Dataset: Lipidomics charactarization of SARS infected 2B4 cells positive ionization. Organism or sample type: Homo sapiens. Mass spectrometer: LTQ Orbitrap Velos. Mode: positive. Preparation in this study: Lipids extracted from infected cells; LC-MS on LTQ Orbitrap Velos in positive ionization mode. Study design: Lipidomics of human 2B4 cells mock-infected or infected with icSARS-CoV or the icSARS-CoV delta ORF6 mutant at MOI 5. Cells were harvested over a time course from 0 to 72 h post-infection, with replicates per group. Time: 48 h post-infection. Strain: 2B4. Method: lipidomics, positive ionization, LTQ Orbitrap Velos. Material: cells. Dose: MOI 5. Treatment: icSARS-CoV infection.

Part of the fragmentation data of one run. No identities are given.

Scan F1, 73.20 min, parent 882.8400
[581.5783,100] [580.5843,85] [609.6275,32] [579.5861,26] [608.6281,25] [607.6121,7] [553.5480,5] [552.5578,5] [582.5004,2]

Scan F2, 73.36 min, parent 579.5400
[239.1781,100] [267.2242,79] [249.2204,17] [151.1290,12] [137.0521,10] [123.1351,9] [221.2516,9] [570.8312,8] [561.5765,8] [165.1494,8] [179.1798,6] [125.0821,6] [266.2772,6] [323.3311,5] [325.3312,5] [562.5603,3] [183.1418,3] [240.1505,3] [309.2807,3] [295.2873,2] [139.1525,2] [453.3462,2]

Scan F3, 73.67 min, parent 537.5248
[281.2842,100] [520.2278,68] [225.2570,35] [519.5086,30] [297.2640,28] [155.0777,24] [239.2473,17] [263.2216,17] [521.2217,16] [504.1825,15] [123.1197,11] [141.1111,11] [169.2145,11] [127.1396,10] [282.0874,9] [283.1322,6] [137.0912,6] [477.3085,5] [183.2375,5] [495.9033,5] [151.1547,5] [501.5004,5]

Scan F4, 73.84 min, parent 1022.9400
[1006.0696,100] [675.8206,32] [653.7067,17] [677.7181,14] [937.8690,14] [1004.9771,8] [721.7736,8] [763.6495,7] [749.8578,7] [665.4973,7] [666.0992,6] [313.3054,5] [673.8553,5] [740.7367,5] [654.7928,4] [692.7910,4] [737.6329,4] [723.6907,4] [739.8294,3] [767.5980,3] [611.5851,3] [709.8589,3]

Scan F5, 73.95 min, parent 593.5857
[309.3015,100] [281.3351,89] [585.0879,67] [337.3974,61] [319.3932,53] [183.1706,50] [575.4484,42] [127.1672,32] [253.2732,29] [211.1703,24] [297.1709,24] [169.1457,24] [239.1966,22] [155.1635,21] [327.1217,20] [225.1490,20] [576.3830,20] [267.2284,19] [325.3904,18] [291.3227,17] [310.2770,14] [113.1437,14]

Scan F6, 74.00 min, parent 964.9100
[691.7267,100] [578.6577,74] [665.7077,73] [579.5954,67] [690.7063,66] [664.7135,55] [663.7005,50] [662.6930,26] [964.9108,25] [577.6356,24] [947.9345,24] [581.6674,15] [580.6785,15] [689.7601,13] [552.5685,10] [606.6284,9] [553.5136,8] [607.7236,8] [551.5978,6] [661.7876,5] [550.6124,4] [637.7767,4]

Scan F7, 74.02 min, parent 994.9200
[994.9321,100] [649.8178,25] [712.7016,23] [626.5806,16] [978.1595,14] [625.6469,10] [711.7645,9] [710.8095,8] [909.7197,5] [693.7712,5] [737.7551,5] [738.7406,4] [628.6923,4] [682.6973,3] [597.5828,3] [977.2669,3] [709.6611,3] [627.5979,3] [739.6308,3] [684.5722,3] [688.8552,2] [714.8611,2]

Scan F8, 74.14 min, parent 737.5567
[263.3183,100] [475.3055,64] [719.9017,46] [719.2852,45] [601.7244,35] [663.6583,32] [613.7552,25] [720.5724,24] [457.4041,21] [681.6766,19] [567.5155,17] [519.4116,16] [464.4076,15] [185.0114,14] [333.3216,14] [377.3058,13] [529.6493,12] [370.2861,12] [339.2206,12] [693.6323,11] [313.3684,11] [701.5070,10]

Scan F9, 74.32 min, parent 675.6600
[392.4196,100] [391.4191,74] [393.3961,71] [374.4164,60] [375.4036,45] [657.5417,22] [401.4860,15] [324.3061,11] [307.2874,11] [248.2069,8] [205.2575,8] [658.5382,8] [323.3164,7] [211.1623,7] [279.3014,6] [309.3609,6] [619.0931,6] [177.1013,5] [351.2314,5] [219.1848,5] [220.2301,5] [634.0074,4]

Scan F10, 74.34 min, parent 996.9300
[980.0104,100] [649.7260,89] [912.0236,49] [978.7579,28] [669.7437,25] [611.5376,18] [651.6846,16] [723.8873,15] [695.7413,11] [726.6272,11] [667.9726,10] [729.0723,9] [375.2275,9] [715.9147,8] [627.5792,8] [928.6261,8] [621.8256,8] [861.0517,8] [654.0825,8] [709.9286,8] [712.7224,7] [608.5959,7]

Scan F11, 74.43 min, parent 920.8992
[920.8937,100] [835.7155,26] [903.7256,23] [647.7282,18] [784.7095,17] [885.9300,11] [313.1870,11] [551.7508,10] [639.4597,9] [621.6577,9] [874.7523,9] [661.4533,8] [833.4525,8] [310.9929,8] [660.5906,7] [656.7059,7] [877.8079,7] [339.3524,7] [617.7017,6] [601.4805,6] [607.7288,6] [807.2332,6]

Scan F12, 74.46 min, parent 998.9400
[982.0786,100] [980.6858,54] [913.9227,43] [671.7305,40] [651.7960,26] [623.9268,17] [832.5356,15] [669.8068,14] [650.8154,13] [871.6274,13] [654.1891,12] [676.1021,11] [743.8782,11] [724.7206,11] [725.8247,10] [351.3705,10] [489.5425,9] [862.9120,9] [630.6008,9] [954.7654,9] [668.9095,9] [316.3586,8]

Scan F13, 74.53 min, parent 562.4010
[544.5492,100] [545.4626,49] [280.2539,24] [505.0931,21] [268.2805,17] [527.5936,15] [549.1912,15] [340.2675,15] [297.2129,14] [478.3470,12] [326.3615,11] [255.2564,10] [458.7290,9] [264.1346,9] [279.3214,9] [419.2049,9] [211.2651,8] [554.0764,8] [261.1951,8] [254.1450,8] [390.4471,7] [403.2451,7]

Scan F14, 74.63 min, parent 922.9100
[649.7892,100] [663.7455,54] [551.5547,52] [537.5770,47] [577.7059,25] [595.1725,22] [652.7206,21] [764.2745,19] [621.5787,17] [594.1068,16] [905.8019,15] [864.7742,12] [325.2321,12] [639.7551,10] [568.3458,10] [662.6816,10] [837.5761,10] [620.5809,9] [635.7021,9] [313.2850,9] [641.4670,8] [338.3293,8]

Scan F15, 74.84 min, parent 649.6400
[392.4067,100] [649.6464,55] [393.3882,53] [391.4351,50] [374.4479,45] [631.7695,33] [373.4201,25] [375.4301,22] [225.1508,14] [239.2251,13] [247.2202,9] [155.1499,9] [297.3435,9] [309.2762,9] [141.1221,8] [366.3866,8] [169.1293,8] [183.2037,7] [265.3003,7] [151.1579,6] [632.5601,6] [323.3716,6]

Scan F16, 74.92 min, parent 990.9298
[691.6909,100] [577.5629,99] [717.7262,94] [605.5804,66] [689.7056,53] [663.6686,24] [973.9642,13] [579.6469,6] [692.3119,4] [607.6449,3] [661.6378,3] [633.6900,2] [745.8553,2]

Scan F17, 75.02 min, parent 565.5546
[309.3497,100] [281.2440,51] [253.2996,44] [548.4576,41] [239.2507,38] [291.3631,28] [547.5410,27] [297.3434,24] [299.3536,21] [141.1422,16] [155.1949,16] [127.1605,15] [504.9880,15] [263.1989,13] [557.3144,11] [221.2250,10] [267.2598,10] [257.2844,10] [183.1394,9] [137.1016,9] [353.2034,9] [464.4704,7]

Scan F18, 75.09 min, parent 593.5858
[309.3353,100] [281.3501,43] [325.3775,43] [183.1514,38] [155.1919,34] [169.1698,33] [585.1931,32] [319.3865,26] [141.1462,24] [225.2055,23] [127.0655,16] [575.6866,16] [239.2817,16] [267.2584,15] [211.1974,14] [221.2220,14] [297.3465,13] [263.2831,11] [137.1378,9] [353.4134,7] [577.3752,7] [193.2425,7]

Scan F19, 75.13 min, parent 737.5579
[263.2602,100] [719.6851,35] [591.7814,15] [720.5692,14] [519.5203,12] [499.4648,11] [625.6679,10] [475.4636,9] [573.4299,9] [613.6358,9] [678.5266,9] [319.2458,9] [601.4326,7] [693.5497,7] [349.1077,7] [696.2826,7] [634.3356,6] [638.8293,6] [702.7842,6] [597.5860,6] [523.6350,6] [701.7465,6]

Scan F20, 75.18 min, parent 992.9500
[691.7282,100] [606.6586,58] [693.8159,54] [690.7223,52] [607.6252,43] [692.7366,40] [719.7980,27] [975.9953,21] [578.6693,20] [579.6737,19] [689.7794,17] [605.6017,17] [718.7736,14] [580.6812,13] [581.6005,9] [577.7423,8] [663.7917,8] [664.7478,7] [665.8797,6] [717.8025,5] [608.5926,5] [635.7241,4]

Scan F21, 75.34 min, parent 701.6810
[419.4981,100] [401.4495,56] [391.4024,55] [373.3909,35] [683.6105,10] [684.6949,10] [275.3433,8] [247.2854,7] [392.0735,7] [289.3303,6] [261.2834,5] [193.1663,5] [361.4466,4] [265.3194,4] [641.4084,4] [233.2895,4] [317.3622,4] [177.1325,4] [165.2145,4] [538.6704,3] [163.1504,3] [205.2202,3]

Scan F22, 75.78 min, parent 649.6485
[393.4228,100] [297.3571,69] [169.1321,52] [337.4171,51] [239.1370,50] [183.1476,48] [211.1653,47] [225.1665,44] [253.3023,42] [267.3060,38] [631.5734,37] [197.1680,36] [155.1930,35] [374.4141,27] [281.2463,22] [391.4614,22] [632.7374,22] [141.1482,18] [593.5292,12] [295.3524,11] [257.3043,10] [319.3452,10]

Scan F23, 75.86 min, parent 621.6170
[365.4006,100] [309.3569,83] [347.3638,83] [297.3448,52] [239.3016,48] [603.4943,45] [141.1555,42] [197.2523,34] [169.2032,33] [225.2329,24] [155.1964,22] [183.2034,21] [257.2832,18] [604.6421,15] [267.3106,13] [366.3583,11] [579.4883,11] [113.1081,11] [313.3459,9] [605.3903,7] [225.8925,6] [179.1578,6]

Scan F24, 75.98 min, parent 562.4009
[544.3422,100] [545.3455,93] [517.4383,24] [195.0941,24] [502.2773,22] [325.3700,21] [506.5398,20] [478.3362,18] [553.5040,18] [279.1936,17] [527.3833,16] [428.4393,14] [324.0894,14] [488.3884,13] [368.4229,12] [336.2385,12] [261.2910,12] [450.3638,12] [449.3449,12] [489.4603,11] [143.0693,11] [340.3364,10]

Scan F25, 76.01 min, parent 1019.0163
[717.7383,100] [605.5836,98] [719.7888,66] [633.7080,29] [691.7925,28] [745.8971,15] [663.7750,10] [689.7120,9] [1002.0321,9] [933.6868,7] [635.6335,6] [577.5264,6] [661.6797,5] [718.9928,4] [934.7095,2]

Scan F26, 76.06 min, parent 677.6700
[660.4229,100] [659.4022,92] [393.3517,87] [374.3294,83] [392.4568,77] [621.4034,74] [391.3856,62] [617.4550,57] [421.4074,48] [394.0013,38] [375.3812,32] [370.4082,32] [253.2793,29] [402.4645,27] [647.6261,27] [403.4582,25] [395.2619,25] [325.3480,23] [326.6551,21] [648.3439,17] [183.9778,17] [249.2561,16]

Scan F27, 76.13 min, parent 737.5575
[719.6617,100] [475.2873,75] [339.1734,31] [613.6436,29] [519.3378,28] [591.7706,28] [155.0880,27] [607.5452,25] [447.4604,24] [394.3589,23] [663.3865,22] [718.9700,22] [527.6802,20] [385.3690,19] [457.3428,19] [653.7477,19] [601.7935,18] [611.6204,18] [245.2647,17] [303.2471,17] [695.6871,17] [704.5934,16]

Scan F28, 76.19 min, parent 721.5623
[184.1060,100] [595.4855,74] [606.3890,45] [661.5840,44] [704.4901,41] [469.1494,25] [513.4158,19] [597.7403,19] [686.5090,14] [615.9381,13] [693.6271,10] [556.3868,9] [447.6615,8] [455.5276,8] [465.4314,8] [647.5941,8] [300.2737,7] [575.5549,7] [483.5106,7] [565.3456,6] [663.6499,6] [678.4670,6]

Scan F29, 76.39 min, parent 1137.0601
[863.9529,100] [862.8929,63] [835.8452,30] [834.8990,23] [861.8669,12] [833.8546,4] [864.9446,2]

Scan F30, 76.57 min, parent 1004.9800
[946.7427,100] [705.7808,82] [958.9449,70] [719.8594,70] [607.7758,66] [605.6193,66] [906.9368,65] [761.8254,65] [716.9643,56] [947.6638,54] [961.0442,53] [887.7362,53] [969.4924,48] [699.7778,47] [931.1259,44] [733.9560,39] [854.6561,35] [883.7525,35] [753.9836,34] [704.6176,33] [646.9022,32] [708.6502,32]

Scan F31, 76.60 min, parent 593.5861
[585.0704,100] [309.3300,31] [575.5511,30] [281.3382,30] [576.5493,22] [337.4049,17] [169.1642,16] [325.3485,13] [297.2039,13] [197.2386,12] [211.2473,10] [155.1819,10] [323.3469,9] [327.4041,8] [355.9404,7] [253.3011,7] [449.3923,7] [313.0446,6] [577.2639,6] [409.4038,6] [459.1449,6] [310.2155,5]

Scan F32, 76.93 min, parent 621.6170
[337.4126,100] [319.3619,83] [197.2189,75] [603.6860,72] [211.2327,70] [169.2095,64] [325.3716,57] [267.2798,51] [225.2568,43] [155.1529,39] [604.5047,37] [141.1823,32] [586.4811,24] [519.8380,24] [239.2764,22] [249.0725,20] [613.6148,19] [347.3979,19] [284.8395,18] [199.2006,17] [338.2493,17] [577.4310,16]

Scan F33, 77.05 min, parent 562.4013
[544.6471,100] [545.5830,20] [526.6729,11] [308.2473,10] [307.0851,10] [475.3137,10] [502.4995,9] [553.7730,7] [532.7632,7] [394.2632,7] [279.2947,7] [427.3463,7] [283.3300,6] [212.2565,6] [428.8495,6] [353.2332,6] [520.3380,5] [535.3166,5] [461.2990,5] [292.3597,5] [374.2696,5] [256.2615,5]

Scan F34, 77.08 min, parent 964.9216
[579.5704,100] [663.7054,97] [691.7394,52] [664.7122,3] [607.6846,3] [551.6636,3]

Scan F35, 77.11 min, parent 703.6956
[184.0276,100] [685.6471,30] [391.3823,29] [365.3253,26] [364.3316,20] [373.4400,11] [686.6768,6] [237.2182,6] [317.3015,5] [337.2921,5] [340.2831,5] [261.2218,5] [605.5699,5] [225.2409,4] [375.6823,4] [339.3395,4] [289.2939,4] [447.3376,4] [265.2383,4] [353.4122,4] [303.2785,4] [293.2372,4]

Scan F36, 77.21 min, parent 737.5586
[263.2438,100] [719.8300,30] [613.7026,26] [475.3632,20] [601.6284,18] [455.3233,15] [663.6629,14] [679.1913,14] [369.2513,13] [639.5634,13] [611.5690,12] [602.7405,12] [719.1951,11] [177.1578,10] [720.6962,10] [509.4029,10] [185.1317,10] [703.0308,9] [301.3393,9] [701.8136,9] [599.6104,8] [574.2345,8]

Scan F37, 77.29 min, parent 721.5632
[595.4140,100] [606.4674,99] [184.1678,44] [704.6082,30] [661.5659,23] [703.8591,18] [580.6453,15] [185.0707,12] [596.4764,11] [597.5926,11] [303.1676,10] [662.2836,9] [605.0271,8] [352.1954,8] [677.6188,7] [703.2125,7] [501.3735,7] [685.6528,7] [575.6675,6] [442.4257,6] [637.4805,5] [603.6345,5]

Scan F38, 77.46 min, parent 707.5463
[184.0628,100] [581.4547,42] [689.6986,37] [592.3552,23] [185.1026,22] [583.5871,16] [647.5696,16] [469.3607,15] [186.1414,13] [436.2918,11] [606.4425,11] [614.6765,11] [688.9645,10] [561.6251,9] [691.5392,9] [579.6141,8] [678.6495,8] [451.3860,8] [222.1935,8] [609.6259,6] [320.2313,6] [535.3030,6]

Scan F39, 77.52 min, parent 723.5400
[599.6082,100] [664.5430,22] [706.5294,18] [597.5295,18] [705.6850,13] [625.6813,13] [577.5980,9] [365.2900,7] [451.4688,6] [364.4102,6] [467.3756,5] [603.6453,5] [299.8066,5] [622.4464,4] [681.5164,4] [360.3349,4] [441.4602,4] [663.3779,4] [401.3418,3] [397.2473,3] [292.3179,3] [344.3722,3]

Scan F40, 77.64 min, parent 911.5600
[651.5860,100] [282.9926,32] [629.6760,14] [650.6119,10] [893.7769,4] [649.6655,4] [669.7028,4] [627.5688,3] [509.2969,2]

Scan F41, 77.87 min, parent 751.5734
[733.6612,100] [390.2403,58] [391.3593,51] [361.2407,47] [392.3195,37] [627.7412,35] [365.2248,30] [387.3493,25] [364.2287,25] [691.5424,20] [321.2105,19] [362.2925,19] [610.6010,18] [742.5856,17] [708.6154,16] [356.3848,13] [388.3136,13] [453.4457,12] [189.1712,12] [245.2645,12] [496.5377,11] [277.2668,11]

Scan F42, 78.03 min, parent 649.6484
[631.7186,100] [632.7766,82] [365.3755,76] [239.2747,66] [197.2531,58] [309.3510,53] [393.4719,53] [347.4004,49] [325.2541,46] [141.1303,41] [169.1994,36] [155.1480,35] [375.3881,33] [253.2945,33] [183.1989,31] [281.3159,27] [297.2886,23] [265.2056,19] [562.3045,18] [285.3351,16] [614.7659,16] [369.0972,15]

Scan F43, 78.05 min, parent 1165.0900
[891.9057,100] [863.8718,91] [862.8860,56] [890.9097,56] [861.9394,11] [889.9460,8]

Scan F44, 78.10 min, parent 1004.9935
[1004.9922,100] [988.0121,30] [986.8494,30] [926.0688,28] [873.8659,26] [887.6755,24] [845.9337,22] [806.5593,22] [705.9241,16] [732.7716,15] [980.7393,13] [975.3661,12] [646.5019,12] [731.8929,11] [923.9865,11] [431.2543,11] [733.7578,10] [895.8306,10] [945.1602,10] [309.2394,10] [875.9820,9] [759.5240,9]

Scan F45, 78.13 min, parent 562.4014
[544.4480,100] [545.4766,63] [449.4683,26] [326.3202,21] [534.4991,18] [445.6677,17] [519.3615,16] [554.1068,16] [426.1393,15] [291.2479,13] [502.7903,13] [255.2301,12] [325.3561,12] [506.6769,11] [174.1073,11] [220.2726,10] [414.4050,10] [406.3908,10] [336.3854,10] [279.2929,9] [420.4332,9] [208.1713,9]

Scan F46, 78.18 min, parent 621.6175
[365.4132,100] [603.5651,66] [239.2137,60] [183.2360,50] [604.5250,49] [253.2955,34] [347.4133,33] [297.3704,28] [565.1988,26] [193.2055,23] [580.4778,23] [613.5544,19] [197.2478,19] [221.1195,18] [169.2088,18] [417.3495,17] [137.1670,15] [346.7629,14] [507.3458,14] [605.3689,14] [441.2631,13] [493.8540,13]

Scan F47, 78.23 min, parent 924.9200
[605.5989,100] [906.6713,84] [579.6086,74] [665.6615,70] [908.0004,68] [303.0747,37] [651.6450,34] [839.8157,22] [577.7517,21] [657.0281,21] [785.7140,20] [625.6666,18] [669.7131,17] [603.6201,16] [653.7549,14] [821.4265,14] [591.7136,14] [848.5651,14] [664.7432,14] [522.3181,13] [642.6677,12] [617.7695,11]

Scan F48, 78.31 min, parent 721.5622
[595.5200,100] [606.3536,62] [184.0966,38] [661.5384,33] [704.4703,28] [597.6231,18] [185.0942,10] [233.1573,6] [703.2769,6] [443.6835,6] [660.8974,5] [687.7764,5] [634.5073,5] [637.1754,5] [388.1733,4] [669.0643,4] [261.3017,4] [257.2773,4] [573.5815,4] [391.4774,3] [620.6730,3] [281.2426,3]

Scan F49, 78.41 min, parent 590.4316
[573.4655,100] [572.7224,51] [330.7821,7] [537.2217,6] [534.5903,6] [255.1870,6] [324.2562,5] [335.2576,5] [308.3498,5] [175.1632,5] [574.3099,5] [530.4604,5] [503.3312,5] [454.2687,4] [578.0074,4] [492.3536,4] [328.3425,3] [221.1735,3] [535.8861,3] [529.4535,3] [135.1053,3] [556.4528,3]

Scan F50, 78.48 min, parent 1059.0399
[928.1370,100] [923.6295,83] [728.0988,72] [1042.1052,72] [1040.5260,68] [785.9949,68] [777.6482,58] [524.6213,58] [676.0002,57] [441.4170,55] [795.5202,52] [934.5043,48] [922.5703,46] [670.6672,45] [773.5981,43] [300.9448,38] [1014.7139,32] [896.6342,32] [730.0509,30] [761.7841,29] [721.6249,28] [689.9000,26]

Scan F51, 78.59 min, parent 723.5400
[599.5739,100] [705.7902,23] [625.6508,19] [706.6161,18] [365.3166,16] [249.2609,15] [597.3849,13] [364.2621,13] [664.5181,9] [577.6605,8] [663.4308,7] [603.7169,6] [638.4811,6] [600.5310,5] [714.6077,5] [263.2773,4] [681.5214,4] [425.5056,4] [551.7794,4] [596.4185,4] [493.2270,4] [173.1340,4]

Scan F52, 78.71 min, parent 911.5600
[651.5814,100] [282.9630,28] [629.6423,13] [650.6373,6] [669.6478,5] [627.5261,4] [264.9487,2] [649.7010,2]

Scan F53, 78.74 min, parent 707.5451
[184.0733,100] [689.6188,32] [581.5013,29] [690.3921,25] [592.5107,24] [185.0461,22] [647.5793,21] [580.5383,11] [679.1027,10] [468.4120,9] [563.5739,9] [609.7077,8] [672.3914,8] [427.1624,7] [606.6702,6] [545.4993,6] [560.5082,6] [519.4554,6] [579.7999,5] [648.7099,5] [269.2796,5] [279.2246,4]

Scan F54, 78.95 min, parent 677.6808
[659.7741,100] [375.4594,43] [660.5679,37] [617.5131,37] [267.2736,35] [225.1285,28] [309.3194,23] [211.1478,19] [370.3627,16] [563.7260,15] [547.2311,14] [369.4395,12] [184.1071,12] [603.7127,12] [658.8746,12] [531.5964,11] [559.5712,11] [606.7170,10] [141.1863,10] [613.7560,10] [182.1511,10] [436.3995,10]

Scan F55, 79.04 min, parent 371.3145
[259.1414,100] [241.1122,35] [147.0156,26] [128.9804,23] [355.1634,9] [353.2949,7] [111.0626,6] [268.2802,4] [133.0540,3] [177.1860,2]

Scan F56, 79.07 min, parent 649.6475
[649.6414,100] [632.5226,36] [631.6328,31] [393.3604,29] [155.0951,17] [337.4078,13] [197.1330,13] [281.3035,10] [183.2296,8] [633.5643,7] [282.2815,7] [555.6110,6] [517.4031,5] [263.2562,5] [267.3154,5] [619.8124,5] [257.2012,5] [514.3254,5] [550.5708,5] [376.4413,5] [363.4121,4] [519.4276,4]

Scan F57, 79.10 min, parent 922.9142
[663.8275,100] [837.7201,80] [640.7635,68] [907.9223,55] [668.6317,49] [905.5503,48] [283.1346,47] [649.7447,39] [613.5908,38] [537.5454,38] [667.4734,37] [603.7386,36] [803.8392,33] [821.6776,33] [659.6573,30] [710.8914,29] [637.7397,28] [523.6258,28] [579.6097,25] [299.0542,25] [716.4601,22] [577.6179,21]

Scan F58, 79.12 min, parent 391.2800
[279.1070,100] [148.9769,86] [261.1490,60] [113.0888,56] [195.1152,20] [167.0702,15] [285.2853,14] [373.3467,13] [374.3961,9] [247.2127,8] [177.0062,8] [347.3989,7] [309.2589,6] [329.3630,5] [345.2688,4] [363.2204,4] [175.1397,4] [375.2264,3] [332.2572,3] [275.1668,3] [356.3496,3] [381.6529,2]

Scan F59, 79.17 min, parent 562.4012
[544.6514,100] [475.1744,27] [535.0867,27] [279.7361,24] [543.4576,20] [255.1760,17] [256.3047,17] [545.8043,15] [450.1626,15] [250.1741,14] [414.2636,14] [499.1511,13] [513.6788,13] [527.5151,12] [502.7748,10] [325.2561,10] [380.2231,10] [408.3406,9] [420.6683,8] [265.2423,8] [310.3529,8] [402.2617,8]

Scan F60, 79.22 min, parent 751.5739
[733.7314,100] [364.3731,98] [391.4669,92] [388.3585,82] [390.3336,71] [365.3657,65] [277.3312,59] [393.3731,57] [387.3708,50] [392.4300,43] [610.5038,41] [734.9377,36] [686.7839,35] [288.1693,29] [494.6047,28] [691.5184,25] [508.5836,22] [747.3643,21] [683.5396,21] [714.1380,20] [627.6323,18] [480.5018,18]

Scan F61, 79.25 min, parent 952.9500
[935.8625,100] [867.6229,35] [653.6879,29] [908.5242,20] [592.5076,15] [651.6732,14] [692.5168,14] [287.1897,14] [911.5147,12] [602.6284,12] [688.8541,12] [678.7129,12] [699.6122,12] [670.6656,11] [306.1299,10] [299.0520,10] [566.3862,10] [672.8584,9] [643.5844,9] [750.7950,9] [479.4727,8] [868.5862,8]

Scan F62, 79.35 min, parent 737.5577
[263.3003,100] [719.8499,88] [601.6251,57] [475.3586,53] [613.5812,33] [494.4070,25] [718.0848,24] [519.5413,24] [211.2418,18] [527.5647,17] [473.4050,17] [611.5733,16] [583.6525,15] [681.4319,13] [678.4827,12] [693.5371,12] [720.6961,12] [625.8019,12] [537.6500,12] [595.3906,12] [546.4577,11] [663.3702,11]

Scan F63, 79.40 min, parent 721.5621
[595.4280,100] [606.5325,62] [661.5422,40] [184.0636,40] [597.6095,30] [704.5659,23] [703.8026,18] [581.2899,10] [465.5117,7] [461.4113,6] [185.0669,6] [469.3846,6] [623.7252,6] [592.5960,5] [343.2448,5] [271.0778,5] [607.1514,5] [185.9830,4] [578.6588,4] [470.4384,4] [689.0509,4] [311.3494,4]
